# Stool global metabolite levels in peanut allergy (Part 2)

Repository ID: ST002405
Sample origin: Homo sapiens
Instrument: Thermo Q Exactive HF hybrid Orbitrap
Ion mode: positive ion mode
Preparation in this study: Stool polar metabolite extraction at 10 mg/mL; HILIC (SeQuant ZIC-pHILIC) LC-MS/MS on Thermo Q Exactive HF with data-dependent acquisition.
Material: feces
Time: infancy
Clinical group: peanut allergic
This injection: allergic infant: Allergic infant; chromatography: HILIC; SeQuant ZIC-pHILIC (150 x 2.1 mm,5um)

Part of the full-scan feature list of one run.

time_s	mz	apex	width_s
439	173.0787	2.5e5	13
439	146.9808	2.1e5	30
439	227.1399	1.8e5	21
439	200.1289	1.8e5	21
439	180.0662	1.6e5	18
439	112.0763	1.6e5	10
441	144.9825	4.9e5	48
441	246.1460	1.8e5	24
441	216.0877	1.5e5	17
441	148.0609	1.5e5	17
441	97.0655	1.3e5	8
441	256.1193	1.3e5	21
442	132.1294	5.4e5	5
442	111.0446	3.9e5	13
442	74.0972	1.8e5	23
442	246.1435	1.4e5	26
443	182.0678	5.8e5	13
443	283.1222	5.7e5	17
443	228.0852	5.5e5	12
443	288.1062	4.2e5	30
443	262.1273	2.4e5	18
443	204.0877	1.7e5	7
443	96.0449	1.5e5	16
443	133.0866	1.3e5	10
445	128.0710	7.9e5	14
445	288.1088	3.5e5	15
445	204.1241	1.4e5	6
446	220.1189	2.9e5	30
446	140.1006	1.8e5	20
448	282.1460	3.1e5	26
448	194.0932	3.1e5	5
448	207.1057	2.5e5	25
448	213.1058	2.2e5	20
448	139.0982	2.0e5	16
448	235.1100	1.9e5	14
448	194.0816	1.5e5	24
448	96.0452	1.4e5	12
448	126.0555	1.3e5	17
448	171.0848	1.3e5	20
449	186.0766	8.8e5	16
449	337.1987	7.0e5	12
449	139.0228	4.6e5	29
449	282.1433	4.3e5	20
449	306.1562	3.6e5	21
449	132.1568	3.3e5	9
449	189.0960	3.0e5	15
449	175.0719	2.4e5	20
449	331.0983	2.3e5	22
449	331.1014	2.3e5	26
449	213.0992	1.9e5	9
449	152.0709	1.6e5	17
449	127.0758	1.4e5	15
449	114.0666	1.4e5	8
449	260.1477	1.3e5	10
450	260.1119	9.1e5	21
450	174.1129	7.3e5	29
450	271.1390	6.6e5	19
450	271.1411	5.9e5	20
450	86.0826	2.9e5	8
450	111.0447	2.4e5	6
450	244.1284	2.1e5	12
450	515.2962	2.0e5	23
450	354.2867	1.9e5	8
450	442.2294	1.8e5	8
450	182.0813	1.6e5	7
450	279.1332	1.6e5	12
450	355.1989	1.3e5	17
450	218.1587	1.3e5	10
452	132.0475	4.4e5	9
452	272.1117	2.9e5	22
452	235.1122	2.2e5	19
452	162.1126	2.2e5	10
452	515.3017	1.9e5	19
452	236.1846	1.8e5	22
452	279.1354	1.7e5	6
452	171.1497	1.6e5	6
452	90.0920	1.5e5	6
452	345.1831	1.4e5	5
452	298.1298	1.2e5	10
454	337.1954	6.0e5	22
454	245.1508	5.3e5	14
454	306.1536	4.6e5	15
454	227.1288	4.2e5	19
454	254.1122	4.1e5	19
454	132.1271	3.3e5	17
454	182.0681	2.7e5	6
454	217.0982	2.5e5	19
454	169.0691	2.0e5	12
454	178.1079	1.6e5	16
454	182.0818	1.3e5	17
455	132.1173	7.2e5	22
455	227.1272	5.9e5	16
455	132.1578	4.8e5	11
455	86.1114	4.5e5	11
455	267.1190	4.2e5	19
455	221.0914	3.9e5	19
455	104.0714	2.5e5	6
455	263.1977	2.2e5	10
455	440.2122	1.5e5	16
457	262.1639	7.5e5	13
